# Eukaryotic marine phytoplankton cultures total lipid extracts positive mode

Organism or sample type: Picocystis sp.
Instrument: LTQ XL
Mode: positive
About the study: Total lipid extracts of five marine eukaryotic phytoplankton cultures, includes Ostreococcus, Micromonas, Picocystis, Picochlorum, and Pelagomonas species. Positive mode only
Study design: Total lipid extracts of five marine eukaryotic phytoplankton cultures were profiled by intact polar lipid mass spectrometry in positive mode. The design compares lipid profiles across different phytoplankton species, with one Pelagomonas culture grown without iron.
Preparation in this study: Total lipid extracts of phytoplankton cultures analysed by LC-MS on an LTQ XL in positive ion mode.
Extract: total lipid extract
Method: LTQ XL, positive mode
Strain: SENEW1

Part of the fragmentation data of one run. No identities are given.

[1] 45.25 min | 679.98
[663.2921,999]
[619.1988,178]
[610.6469,104]
[612.7253,91]
[611.7476,70]
[620.3570,69]
[621.3392,63]
[542.7765,58]
[661.4688,56]
[632.7356,49]
[544.8044,43]
[623.0643,41]
[544.0140,35]
[498.8558,35]

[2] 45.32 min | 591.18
[547.2921,999]
[309.0667,800]
[177.0828,721]
[503.2858,698]
[221.0505,664]
[353.2083,655]
[265.1294,572]
[441.1453,413]
[459.3157,376]
[397.2068,308]
[573.2620,306]
[485.2995,291]
[267.2939,241]
[219.0280,212]
[371.2317,174]
[223.0886,141]
[174.9526,133]
[529.3131,117]
[531.3041,110]
[327.2025,105]
[263.2374,97]
[184.0698,95]
[377.4125,71]
[355.1533,68]
[415.2603,60]
[330.7160,59]
[283.0021,59]
[395.3966,59]
[563.5004,57]
[200.8722,49]
[494.3575,47]
[293.3079,38]
[486.9484,35]
[239.2705,34]

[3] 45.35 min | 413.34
[301.0707,999]
[302.1678,182]
[188.9735,118]
[171.0426,72]
[344.7703,49]

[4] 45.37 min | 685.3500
[429.0350,999]
[341.0155,473]
[430.0009,361]
[355.0145,228]
[431.0274,192]
[342.1272,134]
[616.7621,123]
[638.6700,85]
[548.7653,81]
[615.7589,70]
[343.1122,65]
[667.5566,64]
[356.0765,61]
[547.7940,58]
[467.4833,52]
[666.8993,51]
[266.9909,49]
[357.0344,45]
[445.0508,42]
[639.6279,41]
[625.5093,41]
[324.9660,38]
[662.6684,38]
[557.8076,37]
[626.5810,34]
[221.2079,32]
[665.8411,32]
[617.7718,31]

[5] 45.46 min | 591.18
[547.2391,999]
[503.2810,973]
[177.0569,661]
[265.2033,492]
[353.1306,466]
[220.9657,455]
[459.2788,348]
[397.1418,333]
[309.0626,301]
[283.0479,285]
[327.2627,267]
[573.1603,230]
[441.2904,197]
[415.2098,187]
[311.3117,172]
[307.3277,171]
[352.3545,113]
[355.4213,103]
[223.1936,97]
[174.9731,66]
[219.0860,62]
[313.3201,59]
[517.6309,53]
[351.3167,52]
[507.4668,46]
[529.2841,46]
[267.1331,44]
[252.1292,30]

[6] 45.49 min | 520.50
[183.9514,999]
[502.2788,886]
[503.2068,197]
[460.2408,90]
[452.8191,73]
[501.1317,40]
[185.0537,39]
[451.8717,33]
[474.9029,31]

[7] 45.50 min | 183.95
[86.0332,999]
[124.9967,230]
[60.0717,182]
[166.0701,50]
[86.9620,45]

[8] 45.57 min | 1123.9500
[1055.6809,999]
[1021.0255,978]
[1054.5995,689]
[997.6003,687]
[1063.4751,574]
[1076.8765,561]
[986.6271,476]
[1057.5706,430]
[996.5524,409]
[1004.7153,397]
[1080.2223,384]
[1110.8367,382]
[1039.5916,377]
[1031.3059,349]
[560.5837,339]
[1113.9827,325]
[816.7668,318]
[659.9547,304]
[1026.8455,303]
[1087.6493,287]
[1024.2300,280]
[1029.9049,278]
[690.3873,275]
[1050.6682,274]
[1088.5135,249]
[1106.1233,239]
[686.1816,224]
[1105.2286,221]
[1062.4172,218]
[994.4330,212]
[848.2761,209]
[980.8394,204]
[993.1626,203]
[1061.7792,200]
[1076.1603,195]
[1089.5874,191]

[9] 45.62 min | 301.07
[189.0003,999]
[170.8679,713]
[189.9430,103]
[171.9323,50]

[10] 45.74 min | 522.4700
[504.3629,999]
[183.9770,430]
[503.3198,272]
[505.3183,238]
[454.6667,165]
[386.9128,95]
[340.8920,67]
[272.9462,61]
[184.9843,59]

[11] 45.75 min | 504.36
[445.2336,999]
[444.2556,221]
[446.2563,145]
[309.0966,50]
[163.0742,42]
[443.3416,34]

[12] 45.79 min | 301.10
[188.9537,999]
[170.9907,815]
[190.0249,113]
[171.9494,49]
[153.0094,32]
